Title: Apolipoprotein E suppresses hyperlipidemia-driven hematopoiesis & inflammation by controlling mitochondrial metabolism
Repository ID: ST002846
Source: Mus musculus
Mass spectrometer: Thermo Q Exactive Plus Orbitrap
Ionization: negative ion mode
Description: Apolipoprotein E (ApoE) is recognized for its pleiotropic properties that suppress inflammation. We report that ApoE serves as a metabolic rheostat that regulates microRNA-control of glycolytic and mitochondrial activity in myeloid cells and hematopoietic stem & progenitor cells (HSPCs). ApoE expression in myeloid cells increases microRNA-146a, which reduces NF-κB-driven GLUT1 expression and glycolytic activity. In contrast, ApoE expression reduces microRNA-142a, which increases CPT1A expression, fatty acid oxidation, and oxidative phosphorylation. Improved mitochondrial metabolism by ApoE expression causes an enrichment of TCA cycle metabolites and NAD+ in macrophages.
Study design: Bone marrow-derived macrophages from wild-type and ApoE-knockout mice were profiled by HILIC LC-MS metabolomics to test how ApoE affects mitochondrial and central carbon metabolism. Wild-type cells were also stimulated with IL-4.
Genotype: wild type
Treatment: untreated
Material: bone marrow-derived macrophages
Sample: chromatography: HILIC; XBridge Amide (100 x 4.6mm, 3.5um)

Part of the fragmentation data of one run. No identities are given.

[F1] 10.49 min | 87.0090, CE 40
**++++ (> 60 %)** 87.0092
**+++ (25–60 %)** 51.4719 78.9657

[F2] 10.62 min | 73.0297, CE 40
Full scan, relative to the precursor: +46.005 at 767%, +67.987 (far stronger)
**++++ (> 60 %)** 73.0298

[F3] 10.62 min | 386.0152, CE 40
**++++ (> 60 %)** 59.0138 139.0018 141.0174
**+++ (25–60 %)** 140.0051 222.0084
**++ (5–25 %)** 221.0050
**+ (≤ 5 %)** 195.8573 348.0940 366.7669

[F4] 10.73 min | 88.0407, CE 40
**++++ (> 60 %)** 88.0408
**+ (≤ 5 %)** 63.6234

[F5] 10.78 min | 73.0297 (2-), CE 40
**++++ (> 60 %)** 60.2575 93.7593 98.5660 102.4023 130.5621 131.2043 133.1428

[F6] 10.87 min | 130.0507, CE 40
**++++ (> 60 %)** 88.0408

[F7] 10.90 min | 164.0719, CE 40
**++++ (> 60 %)** 147.0454
**+++ (25–60 %)** 56.6362 62.4712 69.9363 70.3726 71.5624 79.7742 111.1924 127.2865

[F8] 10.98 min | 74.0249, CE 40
**++++ (> 60 %)** 74.0250
**+ (≤ 5 %)** 52.3574

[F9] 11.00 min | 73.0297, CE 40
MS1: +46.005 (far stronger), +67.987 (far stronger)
**++++ (> 60 %)** 73.0297
**+ (≤ 5 %)** 55.7146

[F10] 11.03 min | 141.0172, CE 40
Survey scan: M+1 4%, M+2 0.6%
**++++ (> 60 %)** 59.0138

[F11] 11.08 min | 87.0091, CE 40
**++++ (> 60 %)** 60.1511 61.4186 61.8552

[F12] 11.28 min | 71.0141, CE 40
**++++ (> 60 %)** 71.0140
**++ (5–25 %)** 58.6636

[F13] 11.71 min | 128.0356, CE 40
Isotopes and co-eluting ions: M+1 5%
**++++ (> 60 %)** 128.0357
**+ (≤ 5 %)** 104.8910

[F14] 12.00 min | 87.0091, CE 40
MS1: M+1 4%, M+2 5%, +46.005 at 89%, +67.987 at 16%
**++++ (> 60 %)** 87.0092
**++ (5–25 %)** 77.8933 83.2908

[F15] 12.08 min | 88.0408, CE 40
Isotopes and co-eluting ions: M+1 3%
**++++ (> 60 %)** 88.0408

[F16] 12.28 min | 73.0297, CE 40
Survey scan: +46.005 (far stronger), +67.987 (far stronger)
**++++ (> 60 %)** 51.0480

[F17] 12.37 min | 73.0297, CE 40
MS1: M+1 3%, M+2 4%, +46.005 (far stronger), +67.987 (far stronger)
**++++ (> 60 %)** 73.0297
**+ (≤ 5 %)** 62.9793

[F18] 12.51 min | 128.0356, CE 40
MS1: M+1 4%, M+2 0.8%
**++++ (> 60 %)** 128.0357
**+ (≤ 5 %)** 82.0303

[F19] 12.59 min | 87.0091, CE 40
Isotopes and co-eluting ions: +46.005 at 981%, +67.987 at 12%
**++++ (> 60 %)** 87.0091
**+++ (25–60 %)** 87.0456

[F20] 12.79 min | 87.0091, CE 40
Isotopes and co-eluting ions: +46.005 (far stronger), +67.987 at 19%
**++++ (> 60 %)** 87.0092
**++ (5–25 %)** 64.5450

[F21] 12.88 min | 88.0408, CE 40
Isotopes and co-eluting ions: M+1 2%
**++++ (> 60 %)** 88.0408
**+ (≤ 5 %)** 54.1569 71.6722 83.9768 84.4423

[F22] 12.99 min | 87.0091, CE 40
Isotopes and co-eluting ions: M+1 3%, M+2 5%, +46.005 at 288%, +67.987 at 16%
**++++ (> 60 %)** 87.0091
**++ (5–25 %)** 67.5416

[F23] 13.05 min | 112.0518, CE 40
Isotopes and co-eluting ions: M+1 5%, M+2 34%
**++++ (> 60 %)** 112.0519
**+ (≤ 5 %)** 68.9959

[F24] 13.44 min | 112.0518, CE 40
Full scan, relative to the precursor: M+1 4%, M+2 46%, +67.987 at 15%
**++++ (> 60 %)** 112.0519
**++ (5–25 %)** 68.9959

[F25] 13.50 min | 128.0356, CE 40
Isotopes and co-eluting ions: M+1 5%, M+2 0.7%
**++++ (> 60 %)** 128.0357
**+ (≤ 5 %)** 114.9194

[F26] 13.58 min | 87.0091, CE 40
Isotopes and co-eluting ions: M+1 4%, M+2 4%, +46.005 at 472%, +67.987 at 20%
**++++ (> 60 %)** 87.0092
**++ (5–25 %)** 54.4572 79.1397

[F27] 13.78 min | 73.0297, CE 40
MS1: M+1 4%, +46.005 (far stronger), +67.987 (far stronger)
**++++ (> 60 %)** 73.0298
**+ (≤ 5 %)** 53.9957

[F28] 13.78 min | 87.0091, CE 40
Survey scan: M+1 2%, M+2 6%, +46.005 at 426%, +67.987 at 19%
**++++ (> 60 %)** 87.0092
**++ (5–25 %)** 54.2152 58.3562 58.5517 65.4034 76.0559

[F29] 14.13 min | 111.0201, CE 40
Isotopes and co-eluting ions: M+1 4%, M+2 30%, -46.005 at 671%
**++++ (> 60 %)** 111.0203
**++ (5–25 %)** 67.0186

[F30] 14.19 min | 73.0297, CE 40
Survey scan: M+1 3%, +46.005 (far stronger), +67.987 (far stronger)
**++++ (> 60 %)** 73.0297
**++ (5–25 %)** 72.9934

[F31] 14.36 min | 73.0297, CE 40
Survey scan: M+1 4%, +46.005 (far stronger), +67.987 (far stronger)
**++++ (> 60 %)** 52.4945

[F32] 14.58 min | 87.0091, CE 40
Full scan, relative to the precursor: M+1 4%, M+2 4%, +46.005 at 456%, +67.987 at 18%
**++++ (> 60 %)** 87.0092
**++ (5–25 %)** 60.9015 75.9823 85.4325

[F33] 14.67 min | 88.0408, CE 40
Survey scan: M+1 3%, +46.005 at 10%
**++++ (> 60 %)** 88.0408
**+ (≤ 5 %)** 60.6826

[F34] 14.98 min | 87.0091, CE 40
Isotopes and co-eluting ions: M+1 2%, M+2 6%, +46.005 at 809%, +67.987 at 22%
**++++ (> 60 %)** 87.0091
**++ (5–25 %)** 51.5558 59.3069 59.3182

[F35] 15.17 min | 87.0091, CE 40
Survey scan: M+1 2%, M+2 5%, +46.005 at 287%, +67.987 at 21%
**++++ (> 60 %)** 87.0091
**++ (5–25 %)** 52.3750 53.4777 81.9279 83.0438

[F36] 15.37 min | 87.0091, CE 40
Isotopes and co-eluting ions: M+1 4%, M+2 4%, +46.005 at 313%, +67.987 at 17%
**++++ (> 60 %)** 87.0093
**++ (5–25 %)** 50.6428 50.8030 53.9116 62.6894 83.5284

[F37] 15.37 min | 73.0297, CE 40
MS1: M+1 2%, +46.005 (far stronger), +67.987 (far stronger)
**++++ (> 60 %)** 73.0297
**++ (5–25 %)** 72.9935

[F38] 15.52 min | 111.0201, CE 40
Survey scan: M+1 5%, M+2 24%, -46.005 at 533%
**++++ (> 60 %)** 111.0203
**++ (5–25 %)** 65.5837 67.0192 71.2539 75.0241 96.4768 107.8121

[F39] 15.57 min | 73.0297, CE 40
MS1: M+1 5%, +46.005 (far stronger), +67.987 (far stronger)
**++++ (> 60 %)** 73.0297
**++ (5–25 %)** 72.9934

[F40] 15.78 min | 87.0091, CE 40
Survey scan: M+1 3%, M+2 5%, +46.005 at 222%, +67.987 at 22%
**++++ (> 60 %)** 87.0091
**++ (5–25 %)** 51.5790 71.2522 79.8989

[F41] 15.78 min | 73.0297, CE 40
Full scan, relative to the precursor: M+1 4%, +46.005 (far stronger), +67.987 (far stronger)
**++++ (> 60 %)** 67.4700

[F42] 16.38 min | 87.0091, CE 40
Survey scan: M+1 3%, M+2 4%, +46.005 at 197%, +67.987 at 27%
**++++ (> 60 %)** 87.0090
**++ (5–25 %)** 55.8310 58.8284 69.0618 74.6485 75.6317 77.1990 80.4317

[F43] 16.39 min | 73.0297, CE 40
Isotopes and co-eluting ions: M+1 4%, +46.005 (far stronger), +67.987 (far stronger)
**++++ (> 60 %)** 50.2073

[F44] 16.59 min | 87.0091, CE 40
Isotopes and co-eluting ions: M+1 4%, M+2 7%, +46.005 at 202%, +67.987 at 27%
**++++ (> 60 %)** 87.0092
**++ (5–25 %)** 60.5011

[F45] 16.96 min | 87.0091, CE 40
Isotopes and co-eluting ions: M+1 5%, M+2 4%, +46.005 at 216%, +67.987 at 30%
**++++ (> 60 %)** 87.0092
**++ (5–25 %)** 72.7867

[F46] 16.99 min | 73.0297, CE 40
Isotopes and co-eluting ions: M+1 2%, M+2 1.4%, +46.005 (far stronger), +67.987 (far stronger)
**++++ (> 60 %)** 73.0297
**++ (5–25 %)** 72.9933

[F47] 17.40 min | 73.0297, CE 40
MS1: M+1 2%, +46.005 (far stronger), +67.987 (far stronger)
**++++ (> 60 %)** 68.3514

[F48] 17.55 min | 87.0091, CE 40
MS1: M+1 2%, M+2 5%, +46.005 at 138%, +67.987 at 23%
**++++ (> 60 %)** 87.0091
**++ (5–25 %)** 52.7803 59.7367 72.5009

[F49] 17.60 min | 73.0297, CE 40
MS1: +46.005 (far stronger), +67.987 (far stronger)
**++++ (> 60 %)** 73.0297
**+ (≤ 5 %)** 66.0527

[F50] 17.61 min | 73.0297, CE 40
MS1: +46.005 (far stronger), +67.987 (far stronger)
**++++ (> 60 %)** 70.1002

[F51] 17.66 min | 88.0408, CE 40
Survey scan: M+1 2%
**++++ (> 60 %)** 88.0408
**+ (≤ 5 %)** 88.0044

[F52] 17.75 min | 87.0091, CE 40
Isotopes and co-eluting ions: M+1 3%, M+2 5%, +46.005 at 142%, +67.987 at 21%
**++++ (> 60 %)** 87.0092
**++ (5–25 %)** 55.4574 60.3425 69.5026 79.6138

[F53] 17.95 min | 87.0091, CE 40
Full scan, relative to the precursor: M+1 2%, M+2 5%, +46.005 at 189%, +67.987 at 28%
**++++ (> 60 %)** 87.0092
**++ (5–25 %)** 52.3914 60.4813 61.7882

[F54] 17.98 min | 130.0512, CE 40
**++++ (> 60 %)** 88.0409
**+++ (25–60 %)** 130.0507

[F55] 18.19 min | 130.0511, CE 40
**++++ (> 60 %)** 88.0408

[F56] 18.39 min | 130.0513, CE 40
**++++ (> 60 %)** 88.0408
**+++ (25–60 %)** 130.0504

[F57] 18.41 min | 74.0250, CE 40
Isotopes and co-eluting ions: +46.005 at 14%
**++++ (> 60 %)** 74.0250
**+ (≤ 5 %)** 50.0953

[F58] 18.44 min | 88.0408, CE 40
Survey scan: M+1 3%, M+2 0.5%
**++++ (> 60 %)** 88.0408
**+ (≤ 5 %)** 53.0549

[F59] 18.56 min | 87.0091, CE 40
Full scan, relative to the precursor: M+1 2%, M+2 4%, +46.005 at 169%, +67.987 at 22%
**++++ (> 60 %)** 87.0093
**++ (5–25 %)** 62.0562 72.9445

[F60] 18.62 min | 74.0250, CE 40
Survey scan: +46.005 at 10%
**++++ (> 60 %)** 74.0250
**+ (≤ 5 %)** 53.9377

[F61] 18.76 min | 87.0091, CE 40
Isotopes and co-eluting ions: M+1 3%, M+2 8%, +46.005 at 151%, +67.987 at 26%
**++++ (> 60 %)** 87.0091
**++ (5–25 %)** 51.2621 52.1039 59.0138 79.8304

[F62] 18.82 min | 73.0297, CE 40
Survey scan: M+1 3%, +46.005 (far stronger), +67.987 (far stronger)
**++++ (> 60 %)** 73.0297
**+ (≤ 5 %)** 56.7976

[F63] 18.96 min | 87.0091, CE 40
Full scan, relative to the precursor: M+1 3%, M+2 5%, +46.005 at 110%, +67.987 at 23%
**++++ (> 60 %)** 87.0091
**++ (5–25 %)** 60.6946
